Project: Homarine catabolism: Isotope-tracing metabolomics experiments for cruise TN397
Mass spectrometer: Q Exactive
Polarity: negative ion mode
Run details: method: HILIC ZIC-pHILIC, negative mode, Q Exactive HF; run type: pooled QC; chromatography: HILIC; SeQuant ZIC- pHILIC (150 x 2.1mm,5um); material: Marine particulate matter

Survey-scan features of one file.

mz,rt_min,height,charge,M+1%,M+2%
214.082,2.73,8.6e4,-,-,-
339.905,2.73,5.5e4,-,-,-
146.046,2.75,8.3e4,-,-,-
99.055,2.75,7.0e4,-,-,-
80.024,2.75,6.8e4,-,-,-
191.057,2.75,6.6e4,-,-,-
336.328,2.75,6.6e4,-,-,-
150.030,2.75,6.4e4,-,-,-
265.130,2.76,5.4e4,-,-,-
61.043,2.76,4.9e4,-,-,-
143.071,2.78,4.9e4,-,-,-
127.003,2.78,4.5e4,-,-,-
182.012,2.79,6.0e4,-,-,-
63.999,2.82,1.1e5,-,-,-
61.005,2.82,8.1e4,-,-,-
61.002,2.85,2.9e5,-,-,-
248.767,2.88,4.6e4,-,-,-
117.019,2.90,1.1e5,-,-,-
178.073,2.90,7.0e4,-,-,-
115.006,2.90,5.1e4,-,-,-
132.019,2.90,4.7e4,-,-,-
213.089,2.91,9.9e4,-,-,-
158.035,2.91,4.8e4,-,-,-
200.057,2.93,5.6e4,-,-,-
97.003,2.95,6.1e4,-,-,-
68.024,2.96,8.2e4,-,-,-
76.987,2.98,3.9e5,-,-,-
89.013,2.98,3.2e5,-,-,-
135.056,2.98,1.6e5,-,-,-
213.089,2.98,1.5e5,-,-,-
115.029,2.98,1.0e5,-,-,-
125.071,2.98,9.3e4,-,-,-
119.035,2.98,8.5e4,-,-,-
93.028,2.98,7.7e4,-,-,-
80.024,2.98,7.2e4,-,-,-
176.082,2.98,7.2e4,-,-,-
93.020,2.98,7.1e4,-,-,-
228.089,2.98,6.9e4,-,-,-
131.043,2.98,6.7e4,-,-,-
131.061,2.98,6.7e4,-,-,-
124.059,2.98,6.2e4,-,-,-
189.089,2.98,6.2e4,-,-,-
196.910,2.98,5.8e4,-,-,-
119.048,2.98,5.8e4,-,-,-
108.032,2.98,4.8e4,-,-,-
149.054,2.98,4.2e4,-,-,-
336.328,2.99,7.6e4,-,-,-
237.089,2.99,5.4e4,-,-,-
99.008,2.99,4.9e4,-,-,-
150.030,3.01,7.1e4,-,-,-
179.057,3.01,6.8e4,-,-,-
241.084,3.01,6.5e4,-,-,-
99.055,3.01,6.1e4,-,-,-
175.098,3.01,4.8e4,-,-,-
164.057,3.01,4.6e4,-,-,-
147.056,3.01,4.5e4,-,-,-
61.027,3.02,9.6e4,-,-,-
293.177,3.02,6.2e4,-,-,-
61.970,3.02,4.5e4,-,-,-
117.020,3.04,1.4e5,-,-,-
174.067,3.04,1.4e5,-,-,-
78.918,3.04,9.3e4,-,-,-
201.089,3.04,8.2e4,-,-,-
243.100,3.04,6.5e4,-,-,-
96.044,3.04,6.4e4,-,-,-
108.044,3.04,6.3e4,-,-,-
176.057,3.04,6.2e4,-,-,-
170.047,3.04,5.9e4,-,-,-
178.062,3.04,5.7e4,-,-,-
148.070,3.04,5.4e4,-,-,-
137.054,3.04,4.2e4,-,-,-
133.991,3.05,1.2e5,-,-,-
117.055,3.05,5.2e4,-,-,-
61.017,3.07,5.3e5,-,-,-
92.013,3.07,5.2e4,-,-,-
211.912,3.07,5.0e4,-,-,-
105.982,3.07,4.7e4,-,-,-
61.010,3.10,6.2e4,-,-,-
187.108,3.11,5.8e4,-,-,-
99.008,3.11,5.2e4,-,-,-
214.081,3.13,8.2e4,-,-,-
157.011,3.14,5.2e4,-,-,-
136.990,3.16,6.1e4,-,-,-
125.035,3.17,4.1e5,-,-,-
213.089,3.17,1.1e5,-,-,-
117.020,3.17,7.5e4,-,-,-
115.014,3.17,6.1e4,-,-,-
61.036,3.20,9.2e4,-,-,-
226.991,3.20,5.0e4,-,-,-
281.249,3.20,4.4e4,-,-,-
85.003,3.22,5.1e4,-,-,-
134.054,3.22,5.0e4,-,-,-
61.027,3.23,9.5e4,-,-,-
169.051,3.23,8.6e4,-,-,-
158.035,3.23,6.8e4,-,-,-
61.006,3.23,5.0e4,-,-,-
117.091,3.23,4.6e4,-,-,-
255.100,3.25,5.5e4,-,-,-
66.017,3.26,5.7e4,-,-,-
87.044,3.28,4.0e5,-,-,-
117.020,3.28,1.1e5,-,-,-
179.057,3.28,1.0e5,-,-,-
146.054,3.28,8.7e4,-,-,-
126.030,3.28,7.4e4,-,-,-
126.066,3.28,7.0e4,-,-,-
112.014,3.28,6.8e4,-,-,-
97.003,3.28,4.7e4,-,-,-
80.024,3.29,7.4e4,-,-,-
134.046,3.29,5.1e4,-,-,-
114.055,3.31,5.0e4,-,-,-
137.035,3.33,2.1e5,-,-,-
112.051,3.33,1.6e5,-,-,-
173.046,3.33,1.6e5,-,-,-
117.020,3.33,1.4e5,-,-,-
94.004,3.33,1.3e5,-,-,-
146.046,3.33,1.3e5,-,-,-
93.045,3.33,1.3e5,-,-,-
164.046,3.33,1.2e5,-,-,-
119.035,3.33,9.8e4,-,-,-
164.057,3.33,9.8e4,-,-,-
150.030,3.33,9.6e4,-,-,-
110.071,3.33,9.1e4,-,-,-
191.057,3.33,8.8e4,-,-,-
147.030,3.33,8.6e4,-,-,-
125.071,3.33,8.6e4,-,-,-
96.019,3.33,7.7e4,-,-,-
178.062,3.33,7.6e4,-,-,-
205.073,3.33,7.4e4,-,-,-
218.105,3.33,6.2e4,-,-,-
227.105,3.33,5.5e4,-,-,-
125.046,3.33,5.5e4,-,-,-
135.019,3.33,5.0e4,-,-,-
147.056,3.33,4.4e4,-,-,-
159.030,3.33,4.2e4,-,-,-
115.039,3.34,1.9e5,-,-,-
311.169,3.34,6.5e4,-,-,-
61.043,3.34,5.7e4,-,-,-
61.004,3.36,9.7e4,-,-,-
116.034,3.36,5.4e4,-,-,-
149.083,3.37,1.2e5,-,-,-
178.073,3.37,6.5e4,-,-,-
176.057,3.37,6.4e4,-,-,-
108.045,3.37,5.4e4,-,-,-
119.048,3.37,4.9e4,-,-,-
249.178,3.42,5.0e4,-,-,-
61.018,3.43,5.4e5,-,-,-
79.956,3.43,4.8e4,-,-,-
105.982,3.43,4.2e4,-,-,-
249.970,3.45,2.3e5,-,-,-
61.027,3.45,1.2e5,-,-,-
217.119,3.45,6.7e4,-,-,-
171.138,3.45,6.6e4,-,-,-
226.990,3.45,5.6e4,-,-,-
192.913,3.46,9.1e4,-,-,-
187.108,3.46,5.0e4,-,-,-
200.058,3.46,4.4e4,-,-,-
230.105,3.48,6.2e4,-,-,-
189.089,3.48,4.5e4,-,-,-
113.023,3.48,4.2e4,-,-,-
149.054,3.49,5.2e4,-,-,-
289.093,3.49,5.1e4,-,-,-
61.036,3.52,1.0e5,-,-,-
112.051,3.54,1.8e5,-,-,-
98.035,3.54,1.7e5,-,-,-
122.071,3.54,1.5e5,-,-,-
94.004,3.54,1.2e5,-,-,-
179.057,3.54,9.9e4,-,-,-
96.044,3.54,7.9e4,-,-,-
229.084,3.54,7.0e4,-,-,-
96.019,3.54,6.0e4,-,-,-
151.051,3.54,5.9e4,-,-,-
137.054,3.54,5.4e4,-,-,-
129.030,3.54,4.8e4,-,-,-
182.047,3.54,4.7e4,-,-,-
61.001,3.55,5.7e5,-,-,-
157.011,3.55,5.4e4,-,-,-
143.071,3.55,4.5e4,-,-,-
110.975,3.57,2.3e5,-,-,-
160.972,3.57,6.8e4,-,-,-
336.328,3.60,6.1e4,-,-,-
473.283,3.60,5.1e4,-,-,-
117.020,3.61,1.4e5,-,-,-
143.035,3.61,9.3e4,-,-,-
80.024,3.61,8.9e4,-,-,-
146.054,3.61,8.6e4,-,-,-
105.982,3.61,5.8e4,-,-,-
85.003,3.61,5.5e4,-,-,-
97.003,3.61,4.7e4,-,-,-
84.044,3.63,9.6e4,-,-,-
93.028,3.63,8.7e4,-,-,-
172.070,3.63,5.1e4,-,-,-
84.950,3.64,1.6e5,-,-,-
227.105,3.64,5.4e4,-,-,-
178.027,3.66,7.2e4,-,-,-
82.953,3.67,4.3e5,-,-,-
133.040,3.67,2.3e5,-,-,-
148.062,3.67,2.2e5,-,-,-
61.003,3.67,1.9e5,-,-,-
213.089,3.67,1.7e5,-,-,-
191.093,3.67,1.4e5,-,-,-
